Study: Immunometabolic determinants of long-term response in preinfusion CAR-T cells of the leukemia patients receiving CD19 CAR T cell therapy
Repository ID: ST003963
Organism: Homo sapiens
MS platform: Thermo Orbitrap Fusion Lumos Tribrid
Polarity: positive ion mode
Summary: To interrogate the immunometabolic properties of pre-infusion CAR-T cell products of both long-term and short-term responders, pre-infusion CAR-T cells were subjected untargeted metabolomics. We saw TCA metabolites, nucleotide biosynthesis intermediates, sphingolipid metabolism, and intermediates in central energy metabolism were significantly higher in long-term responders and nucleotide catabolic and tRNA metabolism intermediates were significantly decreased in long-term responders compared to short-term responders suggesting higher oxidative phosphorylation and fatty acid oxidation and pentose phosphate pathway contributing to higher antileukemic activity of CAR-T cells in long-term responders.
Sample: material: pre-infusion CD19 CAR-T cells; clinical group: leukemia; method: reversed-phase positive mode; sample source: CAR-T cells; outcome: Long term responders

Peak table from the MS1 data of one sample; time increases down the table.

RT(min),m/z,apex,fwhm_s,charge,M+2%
8.68,790.5886,6.1e5,6,1,-
8.68,941.5075,1.9e5,4,-,-
8.69,625.4323,1.3e6,3,2,-
8.69,447.3485,4.5e5,2,-,-
8.69,115.0753,1.6e5,4,-,-
8.71,528.3087,8.4e5,3,1,-
8.71,279.2319,7.3e5,4,1,-
8.71,387.2896,2.2e5,3,-,-
8.72,297.2426,1.0e6,4,1,-
8.73,544.3401,6.7e5,4,1,-
8.73,311.2219,3.0e5,3,-,-
8.74,178.2854,5.5e5,6,-,-
8.74,1056.7246,3.4e5,2,-,-
8.74,550.8798,3.3e5,2,-,-
8.75,139.9878,1.3e6,14,-,-
8.75,111.0201,1.3e6,20,-,-
8.75,100.5099,4.3e5,74,-,-
8.75,528.8667,2.9e5,3,-,-
8.75,449.7945,2.4e5,3,2,-
8.76,200.2010,4.0e5,4,-,-
8.76,1012.6982,2.8e5,3,1,-
8.76,506.8533,2.2e5,4,2,-
8.77,282.2792,4.4e5,4,1,-
8.77,399.1935,3.0e5,4,-,-
8.78,484.8404,4.0e5,3,2,-
8.79,251.2006,2.2e5,4,-,-
8.79,269.2111,1.9e5,5,-,-
8.80,924.6467,9.1e5,3,1,-
8.80,267.1721,8.0e5,4,1,-
8.80,968.6728,4.9e5,4,1,-
8.80,462.8273,4.0e5,3,2,-
8.80,241.1839,2.5e5,37,-,-
8.80,271.2268,2.3e5,6,-,-
8.80,554.2878,2.0e5,2,-,-
8.80,440.8142,2.6e5,4,-,-
8.81,880.6205,1.1e6,3,1,15
8.81,140.0817,4.9e5,8,-,-
8.82,235.1694,8.9e5,3,1,-
8.82,615.3379,6.4e5,3,1,-
8.82,429.0890,3.8e5,3,1,-
8.82,525.1804,2.5e5,3,-,-
8.82,696.4378,2.1e5,3,-,-
8.82,249.1849,2.0e5,3,-,-
8.82,447.0995,1.7e5,5,-,-
8.82,223.1878,1.6e5,26,-,-
8.83,204.1382,1.2e6,3,1,-
8.83,418.8010,2.6e5,3,-,-
8.83,301.2165,2.5e5,3,-,-
8.83,367.2459,2.2e5,3,-,-
8.84,637.3196,8.3e5,4,-,-
8.84,776.5795,5.5e5,4,-,-
8.84,764.4787,3.4e5,3,1,-
8.84,522.3556,2.1e5,53,-,-
8.84,441.3157,1.6e5,3,-,-
8.86,111.0201,1.1e6,5,-,-
8.86,178.2828,5.4e5,5,-,-
8.86,296.2586,1.9e5,8,-,-
8.87,221.1173,2.9e5,2,-,-
8.87,570.3560,1.6e5,3,-,-
8.88,530.2882,4.5e5,3,1,-
8.88,950.5679,2.1e5,4,1,-
8.88,243.2020,2.0e5,18,-,-
8.88,244.1984,1.9e5,22,-,-
8.89,436.7868,1.9e5,5,-,-
8.89,241.2166,1.6e5,13,-,-
8.90,178.2855,4.7e5,4,-,-
8.91,848.6304,9.8e5,6,1,12
8.91,835.6658,1.6e5,33,-,-
8.91,449.3641,2.0e5,2,-,-
8.91,520.3401,1.9e5,5,-,-
8.91,296.2951,1.7e5,5,-,-
8.92,298.2742,3.9e5,5,-,-
8.92,399.3583,3.1e5,4,1,-
8.92,355.2250,2.9e5,2,-,-
8.92,528.3089,2.8e5,4,-,-
8.94,139.9878,1.1e6,3,-,-
8.94,163.0753,6.8e5,6,-,-
8.94,354.3367,2.2e5,3,-,-
8.94,372.3473,1.9e5,3,-,-
8.95,282.2792,2.8e5,3,-,-
8.95,394.3292,2.7e5,3,-,-
8.95,214.2165,2.5e5,4,-,-
8.95,343.1542,2.0e5,6,-,-
8.95,708.4900,1.6e5,2,-,-
8.96,118.0862,1.3e6,11,-,-
8.96,429.0888,3.5e5,3,-,-
8.97,111.0201,1.5e6,7,-,-
8.97,112.0178,7.0e5,80,-,-
8.99,511.3842,3.0e5,3,-,-
8.99,620.4371,1.9e5,2,-,-
9.00,111.0915,6.8e5,7,-,-
9.00,467.3576,3.6e5,3,-,-
9.00,277.1798,3.4e5,3,-,-
9.00,262.1437,3.0e5,2,-,-
9.00,202.0889,1.7e5,12,-,-
9.01,267.2320,1.7e5,12,-,-
9.02,472.3400,1.2e6,3,1,-
9.02,299.1620,9.1e5,3,1,-
9.02,126.1025,5.5e5,5,-,-
9.02,423.3317,5.2e5,3,-,-
9.02,421.2330,4.5e5,3,-,-
9.02,532.3849,2.0e5,2,-,-
9.02,512.4680,1.7e5,8,-,-
9.03,837.6815,2.2e5,44,-,-
9.03,488.3582,1.8e5,2,-,-
9.04,139.9878,9.9e5,6,-,-
9.04,379.3055,9.3e5,3,1,-
9.04,178.2834,6.2e5,5,-,-
9.04,373.2950,3.0e5,3,-,-
9.04,390.3217,2.0e5,3,-,-
9.05,335.2793,1.3e6,3,1,-
9.05,352.3059,9.1e5,4,1,-
9.05,111.0201,8.8e5,3,-,-
9.05,213.1669,3.8e5,24,-,-
9.05,357.2614,1.8e5,4,-,-
9.05,202.0881,1.6e5,11,-,-
9.05,401.2875,1.6e5,3,-,-
9.06,291.2532,9.2e5,3,1,-
9.06,308.2798,4.5e5,3,-,-
9.07,725.5578,3.2e5,42,-,-
9.07,269.2111,1.8e5,7,-,-
9.08,675.5439,3.8e5,50,-,-
9.08,226.0976,1.8e5,3,-,-
9.09,258.2428,2.9e5,8,-,-
9.09,454.2932,2.4e5,3,-,-
9.09,200.2010,2.2e5,6,-,-
9.10,270.2512,2.3e5,5,-,-
9.11,140.0817,1.1e6,5,-,-
9.11,113.0708,9.3e5,4,-,-
9.11,126.1025,8.3e5,6,-,-
9.11,629.3536,2.8e5,3,1,-
9.11,166.0974,2.0e5,3,-,-
9.11,530.3245,3.9e5,3,-,-
9.11,372.3473,2.9e5,3,-,-
9.11,354.3367,2.7e5,2,-,-
9.11,394.3291,2.6e5,3,-,-
9.12,906.6725,1.2e6,4,1,14
9.12,111.0201,1.0e6,9,-,-
9.12,462.3534,5.6e5,4,2,-
9.12,453.8401,3.6e5,5,2,-
9.12,791.6266,2.0e5,17,-,-
9.12,760.5045,1.8e5,15,-,-
9.12,352.3211,1.6e5,11,-,-
9.12,370.3316,1.6e5,10,-,-
9.13,279.1591,5.5e5,4,1,-
9.14,814.6876,9.5e5,44,-,-
9.14,775.6043,9.4e5,27,1,-
9.14,149.0234,7.4e5,4,1,-
9.14,815.6343,5.2e5,21,-,-
9.14,389.1121,4.3e5,3,-,-
9.14,248.0589,3.9e5,3,-,-
9.14,720.5537,3.1e5,24,-,-
9.14,281.0511,2.9e5,4,-,-
9.14,214.2165,2.1e5,8,-,-
9.14,702.5631,2.0e5,21,-,-
9.14,678.5075,1.9e5,26,-,-
9.14,839.6290,1.9e5,15,-,-
9.14,676.5473,1.8e5,40,-,-
9.14,879.7028,1.8e5,8,1,-
9.14,167.0554,1.7e5,3,-,-
9.15,756.5530,1.5e6,42,-,-
9.15,223.0637,1.1e6,3,-,-
9.15,297.0827,9.6e5,3,-,-
9.15,763.5968,7.4e5,39,-,-
9.15,720.5905,7.2e5,34,1,-
9.15,829.7454,7.0e5,21,-,-
9.15,830.5683,6.2e5,51,1,-
9.15,299.0619,5.8e5,3,-,-
9.15,772.5844,5.0e5,31,-,-
9.15,747.5728,4.8e5,36,-,-
9.15,731.6065,3.9e5,50,-,-
9.15,805.5554,3.9e5,53,-,-
9.15,786.6548,3.3e5,9,-,-
9.15,767.5781,3.0e5,21,-,-
9.15,801.7238,2.2e5,20,-,-
9.15,149.0449,2.1e5,4,-,-
9.15,707.5419,1.7e5,33,-,-
9.17,212.1434,1.9e5,4,-,-
9.19,178.2848,6.2e5,10,-,-
9.19,383.2978,3.3e5,31,-,-
9.19,456.3349,1.7e5,2,-,-
9.20,395.2769,1.4e6,3,1,-
9.20,368.4251,4.8e5,3,-,-
9.20,123.0802,4.2e5,2,-,-
9.20,630.4791,2.0e5,3,-,-
9.21,355.2844,1.3e6,3,1,-
9.21,390.3218,2.9e5,3,-,-
9.21,802.7266,7.5e5,40,-,-
9.21,802.6881,2.0e5,27,-,-
9.21,347.2766,1.8e5,36,-,-
9.22,832.5846,1.3e6,43,1,-
9.22,807.5728,9.5e5,32,-,-
9.22,759.6378,9.5e5,37,-,-
9.22,804.5519,7.3e5,54,-,-
9.22,768.5897,6.2e5,25,-,-
9.22,772.6222,4.4e5,20,-,-
9.22,706.5379,4.1e5,30,-,-
9.22,340.2744,3.6e5,34,-,-
9.22,718.5749,3.1e5,26,-,-
9.22,323.2767,2.8e5,26,-,-
